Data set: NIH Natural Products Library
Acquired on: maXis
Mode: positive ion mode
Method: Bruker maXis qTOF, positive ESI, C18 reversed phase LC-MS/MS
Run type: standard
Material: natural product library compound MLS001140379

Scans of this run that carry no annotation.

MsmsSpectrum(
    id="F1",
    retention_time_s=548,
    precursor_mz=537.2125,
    MZ=[128.957,129.989,133.090,146.176,158.963,168.000,197.967,226.946,232.894,298.340,299.080,301.176,303.134,330.824,385.322,388.783,490.235,513.297,528.270,534.372,534.418,535.342],
    rel=[21,32,36,19,100,28,25,30,23,21,32,30,34,28,33,20,21,29,31,26,20,24]
)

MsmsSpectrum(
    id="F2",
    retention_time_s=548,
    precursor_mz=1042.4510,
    MZ=[158.965,176.933,217.931,226.950,227.953,228.949,242.910,243.938,290.723,294.937,294.971,341.118,359.198,362.927,405.116,430.913,498.898,538.405,557.863,562.291,566.884,634.895],
    rel=[32,10,12,100,20,9,9,9,13,10,11,11,9,33,10,46,13,9,9,10,11,15]
)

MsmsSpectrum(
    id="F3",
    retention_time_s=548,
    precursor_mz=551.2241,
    MZ=[107.966,149.066,158.962,165.047,187.033,200.851,233.152,243.938,279.829,297.159,298.346,317.810,369.210,370.220,393.293,454.214,477.404,481.282,509.344,518.834,546.675,549.312],
    rel=[70,64,66,56,58,47,52,61,39,70,48,42,53,47,44,52,48,58,56,100,38,56]
)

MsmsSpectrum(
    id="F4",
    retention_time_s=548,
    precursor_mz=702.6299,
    MZ=[122.099,129.988,158.965,216.920,226.952,227.958,258.903,303.951,343.115,352.917,362.937,371.165,378.843,402.842,431.943,512.852,558.788,595.315,657.360,669.951,699.469,700.365],
    rel=[7,7,67,6,100,23,7,6,8,7,15,7,6,8,8,8,6,6,6,7,6,6]
)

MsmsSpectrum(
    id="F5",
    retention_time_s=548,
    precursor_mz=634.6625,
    MZ=[128.953,149.108,158.962,216.940,224.943,226.950,227.959,228.960,294.954,334.929,361.111,362.924,363.927,437.224,563.399,565.399,585.763,598.892,603.321,628.935,631.863,632.388],
    rel=[12,11,75,12,13,100,27,12,11,11,13,11,14,11,15,11,11,12,15,14,12,14]
)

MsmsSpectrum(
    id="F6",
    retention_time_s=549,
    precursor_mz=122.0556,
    MZ=[106.064,106.092,107.074,108.076,109.852,120.082],
    rel=[100,24,95,25,8,48]
)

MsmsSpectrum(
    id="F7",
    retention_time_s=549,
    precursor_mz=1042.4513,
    MZ=[134.982,137.911,158.962,226.952,228.954,241.103,242.925,244.870,265.963,292.935,294.942,362.924,363.919,401.931,430.918,498.901,566.887,634.878,701.123,770.821,838.850,1039.815],
    rel=[7,8,16,100,7,7,12,7,8,9,10,36,8,9,21,12,7,8,7,8,10,7]
)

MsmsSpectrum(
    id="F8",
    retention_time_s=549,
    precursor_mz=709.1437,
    MZ=[124.864,175.953,226.788,226.953,230.925,232.883,234.886,270.907,300.212,301.226,352.898,362.402,381.310,439.166,515.899,529.701,536.682,641.939,649.413,661.433,667.343,693.335],
    rel=[59,56,56,100,60,56,59,60,56,59,58,67,64,56,64,88,75,66,71,60,58,56]
)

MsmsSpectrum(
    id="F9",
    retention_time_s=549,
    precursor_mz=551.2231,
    MZ=[133.978,158.963,197.971,226.956,265.941,283.257,298.351,301.147,303.122,308.290,339.662,345.172,345.227,369.206,407.240,408.116,443.163,491.128,516.293,519.336,526.618,529.289],
    rel=[45,36,37,37,37,28,100,40,33,26,25,32,25,32,35,29,40,25,33,49,46,42]
)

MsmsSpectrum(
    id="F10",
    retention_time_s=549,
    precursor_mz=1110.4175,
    MZ=[158.963,226.951,227.946,242.936,254.890,305.142,362.930,370.870,398.090,430.915,434.960,498.903,566.892,570.864,578.364,634.984,673.905,691.549,702.863,830.736,1042.879,1067.726],
    rel=[24,100,13,13,18,11,22,13,11,33,12,33,19,11,12,13,11,11,12,12,15,11]
)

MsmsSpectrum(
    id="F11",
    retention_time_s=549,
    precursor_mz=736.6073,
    MZ=[128.960,158.807,158.968,226.951,227.109,235.098,255.147,265.960,287.132,299.925,301.223,359.019,378.440,382.329,409.186,430.286,529.037,556.851,635.877,640.185,733.520,733.574],
    rel=[14,14,39,100,14,14,17,20,15,14,18,15,14,18,15,16,19,15,16,16,26,26]
)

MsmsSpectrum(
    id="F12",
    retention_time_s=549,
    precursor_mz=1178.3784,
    MZ=[106.951,158.968,160.965,171.943,187.841,226.954,294.940,362.926,430.894,430.922,437.200,463.866,472.925,498.905,529.903,537.385,559.852,566.875,634.884,702.868,786.454,1055.844],
    rel=[33,19,24,22,27,100,29,39,52,37,19,21,18,48,21,24,21,28,31,22,23,19]
)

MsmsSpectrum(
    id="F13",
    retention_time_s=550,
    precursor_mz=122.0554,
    MZ=[106.065,106.887,107.074,107.095,108.084,108.936,120.078],
    rel=[100,16,80,11,21,6,43]
)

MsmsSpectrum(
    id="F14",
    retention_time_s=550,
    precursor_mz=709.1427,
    MZ=[158.968,164.013,201.851,216.914,226.956,232.901,266.964,298.917,299.160,331.140,336.088,347.041,364.094,371.143,379.904,437.428,500.336,507.260,524.013,651.524,693.365,693.402],
    rel=[80,80,98,67,72,100,67,98,68,80,76,72,78,93,87,83,76,78,70,70,70,76]
)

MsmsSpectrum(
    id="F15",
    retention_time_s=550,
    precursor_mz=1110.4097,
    MZ=[158.965,226.951,293.105,294.946,362.928,413.869,430.912,430.950,431.909,445.356,447.353,471.082,471.112,551.397,566.896,614.216,634.867,709.373,906.821,1000.756,1003.705,1054.815],
    rel=[39,100,49,67,62,33,63,34,36,34,38,32,29,32,60,34,31,34,31,31,30,31]
)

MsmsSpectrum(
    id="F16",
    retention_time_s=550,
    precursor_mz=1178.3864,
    MZ=[100.051,112.055,158.968,226.951,242.917,257.051,259.918,294.926,362.926,405.201,420.883,430.909,498.902,498.952,539.419,566.864,566.882,605.933,634.887,662.480,964.800,1176.801],
    rel=[27,24,39,100,23,20,23,22,46,20,20,37,35,23,21,49,32,26,30,22,30,23]
)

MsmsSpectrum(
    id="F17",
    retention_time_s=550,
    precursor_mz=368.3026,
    MZ=[95.086,184.890,268.269,270.776,296.961,302.190,324.280,324.330,325.911,326.330,337.168,365.245],
    rel=[79,100,47,60,70,68,88,58,9,60,44,30]
)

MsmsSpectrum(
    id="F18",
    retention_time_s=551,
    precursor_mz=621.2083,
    MZ=[134.998,158.963,186.952,191.144,197.971,226.956,242.961,271.083,282.273,311.281,315.062,317.060,333.066,335.799,513.717,521.227,550.369,553.409,600.341,610.346,619.411,619.460],
    rel=[35,37,33,35,34,57,35,36,31,34,100,48,53,37,36,41,32,39,34,45,43,46]
)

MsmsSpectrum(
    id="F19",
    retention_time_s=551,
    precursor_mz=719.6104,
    MZ=[158.965,174.934,181.155,215.986,218.932,226.945,240.908,242.923,243.938,287.223,294.945,297.040,310.888,315.262,359.838,362.925,380.898,394.848,447.909,488.414,591.431,660.844],
    rel=[35,55,37,41,33,52,42,100,27,34,30,44,33,36,27,33,28,31,39,33,35,36]
)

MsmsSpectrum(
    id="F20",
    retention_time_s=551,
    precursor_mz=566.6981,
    MZ=[124.968,138.133,158.964,160.172,160.974,162.939,196.137,202.983,225.889,226.951,230.923,272.290,283.263,296.049,306.067,438.956,479.059,543.373,543.651,544.626,563.383,564.848],
    rel=[19,13,73,19,13,14,14,15,15,100,17,18,16,16,20,18,19,14,18,17,25,18]
)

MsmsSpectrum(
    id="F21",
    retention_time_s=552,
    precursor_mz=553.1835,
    MZ=[123.035,133.081,164.945,174.909,228.258,243.007,283.259,296.772,298.351,342.911,343.870,370.221,388.133,432.848,445.246,512.337,528.276,550.391,550.620,551.115,551.397,551.641],
    rel=[33,40,38,40,20,48,25,22,23,50,33,34,19,30,31,51,49,25,95,24,100,39]
)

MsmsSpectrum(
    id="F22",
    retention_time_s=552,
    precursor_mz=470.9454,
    MZ=[116.054,129.995,158.967,172.113,222.905,284.148,286.184,371.233,431.210,441.901,469.389],
    rel=[100,40,37,37,38,44,5,19,38,5,30]
)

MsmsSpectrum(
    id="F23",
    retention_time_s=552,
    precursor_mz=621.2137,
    MZ=[122.923,129.988,244.943,282.888,290.076,299.022,302.737,314.773,318.066,336.054,340.366,390.815,406.291,505.315,511.796,522.218,526.626,575.856,601.321,601.659,601.994,618.009],
    rel=[77,87,81,69,81,69,79,73,90,79,69,69,67,100,90,77,77,81,88,69,90,73]
)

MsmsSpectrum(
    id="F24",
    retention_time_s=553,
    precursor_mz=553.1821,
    MZ=[156.070,162.924,191.119,192.003,226.955,228.201,238.950,267.985,298.354,299.349,303.149,305.172,318.811,319.832,340.791,365.164,443.131,527.937,534.349,536.246,550.623,551.630],
    rel=[44,39,41,58,43,39,41,41,53,52,45,42,49,42,38,39,47,44,41,46,100,40]
)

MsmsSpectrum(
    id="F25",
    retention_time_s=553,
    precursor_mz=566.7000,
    MZ=[144.997,158.959,161.140,162.939,226.952,290.944,309.338,337.116,342.366,369.811,421.760,470.739,474.200,513.680,542.630,543.295,563.362,563.393,563.944,564.392,564.606,565.133],
    rel=[28,100,23,25,25,27,27,28,26,24,36,18,28,38,33,43,38,28,30,30,28,38]
)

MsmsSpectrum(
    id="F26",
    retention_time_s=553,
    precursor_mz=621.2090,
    MZ=[173.068,201.074,224.947,228.956,240.954,242.979,306.892,308.893,311.298,328.107,330.151,368.794,372.284,397.743,400.988,516.304,523.219,601.349,613.810,618.340,618.647,618.919],
    rel=[56,81,88,62,73,67,65,87,67,48,67,46,56,69,83,100,71,96,56,54,81,71]
)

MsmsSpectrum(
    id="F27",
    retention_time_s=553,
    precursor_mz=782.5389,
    MZ=[107.968,140.074,151.943,159.965,178.005,226.950,260.894,262.881,283.259,304.964,306.896,316.148,328.890,330.856,332.854,362.926,377.981,430.916,552.424,569.730,579.323,778.978],
    rel=[37,34,22,23,27,100,28,30,24,25,29,37,25,23,30,31,26,25,27,27,28,25]
)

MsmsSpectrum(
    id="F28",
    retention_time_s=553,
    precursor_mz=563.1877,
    MZ=[123.938,149.015,158.975,173.073,179.060,185.043,201.136,201.893,203.125,276.215,281.285,340.949,362.817,386.053,414.289,486.830,503.888,542.641,542.987,560.405,561.315,561.354],
    rel=[57,39,33,38,48,52,36,33,38,38,53,38,36,46,53,52,39,55,47,42,33,100]
)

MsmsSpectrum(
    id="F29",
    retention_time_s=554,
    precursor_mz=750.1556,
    MZ=[226.952,331.145,351.086,366.377,387.216,441.287,471.142,487.188,631.419,632.421,635.767,653.316,685.419,693.346,694.342,695.343,696.364,709.381,710.386,711.383,712.384,713.393],
    rel=[6,6,4,4,6,4,4,5,4,5,4,7,4,16,12,14,5,100,51,48,25,4]
)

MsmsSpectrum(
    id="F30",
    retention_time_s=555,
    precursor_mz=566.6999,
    MZ=[107.966,145.961,158.964,226.951,226.974,227.953,244.892,251.015,269.268,283.267,310.303,372.159,446.866,463.288,532.357,542.610,542.952,546.502,563.365,563.384,564.361,565.135],
    rel=[24,45,100,70,37,36,25,28,26,33,27,40,33,35,42,40,57,23,47,35,59,35]
)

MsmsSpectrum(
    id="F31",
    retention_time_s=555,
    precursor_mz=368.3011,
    MZ=[135.082,154.842,236.928,251.909,282.280,324.302,324.327,326.086,368.299],
    rel=[100,11,40,22,91,62,62,67,56]
)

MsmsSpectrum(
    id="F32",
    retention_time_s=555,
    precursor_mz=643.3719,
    MZ=[119.003,121.015,123.945,123.996,137.009,144.077,148.000,153.005,158.021,171.018,210.202,216.917,226.948,279.165,283.265,339.956,350.857,362.929,391.301,469.344,557.434,640.583],
    rel=[56,56,56,57,38,45,48,100,42,43,59,43,43,40,45,39,49,37,39,54,53,37]
)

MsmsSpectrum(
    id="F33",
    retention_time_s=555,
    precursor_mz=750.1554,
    MZ=[103.014,245.026,387.206,401.188,441.292,449.142,471.151,631.416,653.308,654.319,657.310,689.061,693.350,694.350,695.358,696.356,709.382,710.385,711.382,712.378,712.384,713.401],
    rel=[6,6,6,5,6,5,5,8,10,10,6,6,34,11,15,11,100,51,53,8,20,6]
)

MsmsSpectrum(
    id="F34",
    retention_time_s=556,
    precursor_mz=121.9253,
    MZ=[106.063,107.072],
    rel=[100,37]
)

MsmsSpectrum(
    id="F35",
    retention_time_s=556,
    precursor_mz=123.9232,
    MZ=[95.504,105.076,105.716,106.064,107.075],
    rel=[48,50,5,60,100]
)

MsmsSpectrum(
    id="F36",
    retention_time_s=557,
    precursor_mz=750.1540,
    MZ=[147.122,158.110,158.959,242.917,248.925,340.832,372.961,447.166,487.187,521.259,587.873,693.346,694.352,695.353,696.348,709.379,710.379,710.468,711.380,712.104,712.377,713.384],
    rel=[7,6,8,7,7,6,6,9,7,6,6,10,12,9,9,100,36,7,30,6,13,8]
)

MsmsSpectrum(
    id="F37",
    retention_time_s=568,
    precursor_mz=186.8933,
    MZ=[97.903,98.965,100.931,100.962,105.940,114.954,117.958,118.967,126.967,128.962,140.053,156.085,158.093,170.078,172.096,174.039],
    rel=[44,42,38,44,37,34,44,100,53,35,39,35,26,53,35,42]
)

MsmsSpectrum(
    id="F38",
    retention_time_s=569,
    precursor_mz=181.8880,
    MZ=[95.972,97.967,98.961,99.936,100.935,101.950,116.927,116.979,128.960,137.965,143.957,155.062,156.889],
    rel=[40,100,51,39,44,92,39,63,47,43,13,51,38]
)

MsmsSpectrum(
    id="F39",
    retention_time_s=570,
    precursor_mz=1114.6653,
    MZ=[152.960,176.021,179.124,192.018,192.901,194.034,195.043,196.032,197.047,204.036,205.033,217.981,359.693,380.143,556.989,816.634,869.452,895.614,925.171,945.024],
    rel=[13,11,12,9,9,100,12,54,13,11,9,9,11,9,6,2,7,11,13,10]
)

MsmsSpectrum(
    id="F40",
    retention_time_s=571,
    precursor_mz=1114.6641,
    MZ=[124.868,148.996,158.967,168.953,176.020,178.031,178.999,192.018,194.031,195.037,196.031,206.020,316.148,803.503,841.574,871.589,875.589,914.757,920.527,922.007,944.026,956.432],
    rel=[15,22,28,26,30,25,25,26,100,42,94,19,21,14,13,31,28,13,15,13,13,27]
)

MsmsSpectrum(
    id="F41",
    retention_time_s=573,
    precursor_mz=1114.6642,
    MZ=[112.091,132.986,167.006,169.137,176.021,192.011,194.033,194.896,195.039,196.031,196.052,197.034,202.017,621.907,628.776,673.719,713.111,761.752,815.484,896.215,959.153,984.960],
    rel=[7,5,5,6,6,6,100,9,11,37,17,9,7,5,6,6,7,6,5,6,6,7]
)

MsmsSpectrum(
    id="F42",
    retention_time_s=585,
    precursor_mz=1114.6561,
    MZ=[149.008,178.927,194.034,195.043,195.895,196.032,197.039,202.015,213.997,217.054,221.996,374.973,609.542,647.591,649.852,721.572,727.476,827.013,836.703,872.172,922.014,1037.873],
    rel=[16,10,100,12,7,54,13,16,12,12,15,12,10,15,7,10,11,8,12,11,22,12]
)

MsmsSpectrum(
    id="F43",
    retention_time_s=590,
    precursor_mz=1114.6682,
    MZ=[192.024,194.032,195.041,196.030,196.146,216.172,551.695,661.549,813.545,835.726,838.265,840.791,872.720,882.164,890.561,923.037,933.121,958.510,980.733,989.717,992.630,1093.921],
    rel=[19,100,31,73,14,3,23,26,23,17,25,12,14,15,14,19,27,19,24,17,12,8]
)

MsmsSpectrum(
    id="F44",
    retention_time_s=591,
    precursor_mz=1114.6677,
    MZ=[158.970,192.020,194.032,195.030,196.033,202.018,207.018,487.165,511.018,539.238,616.214,689.846,748.612,790.598,836.536,863.436,887.545,908.065,930.119,941.492,1027.066,1055.343],
    rel=[25,80,100,11,75,22,30,20,14,31,28,22,29,26,18,19,20,26,45,17,8,15]
)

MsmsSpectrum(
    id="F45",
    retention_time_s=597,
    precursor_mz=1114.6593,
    MZ=[107.966,112.019,126.027,129.170,192.023,194.033,196.021,204.032,616.122,716.691,765.684,820.669,833.353,842.732,849.228,854.549,881.457,898.736,909.682,928.180,942.832,943.975],
    rel=[32,28,29,38,20,100,40,25,17,23,31,19,43,27,33,23,38,30,28,22,25,45]
)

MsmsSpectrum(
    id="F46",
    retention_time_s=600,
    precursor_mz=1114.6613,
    MZ=[159.023,192.100,194.036,196.031,206.029,335.339,453.121,520.528,667.639,808.688,838.604,842.782,864.641,929.536,953.567,966.585,1108.947],
    rel=[36,31,100,61,25,4,30,43,4,13,11,42,18,30,19,30,29]
)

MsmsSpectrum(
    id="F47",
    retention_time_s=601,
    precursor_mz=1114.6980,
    MZ=[130.045,178.023,194.032,195.029,196.028,197.033,212.008,235.135,590.830,614.807,649.573,678.715,680.137,755.845,772.615,790.486,809.230,870.557,881.779,944.022,966.703,977.687],
    rel=[30,37,100,28,35,19,30,24,20,27,16,28,34,31,12,10,27,16,20,29,17,18]
)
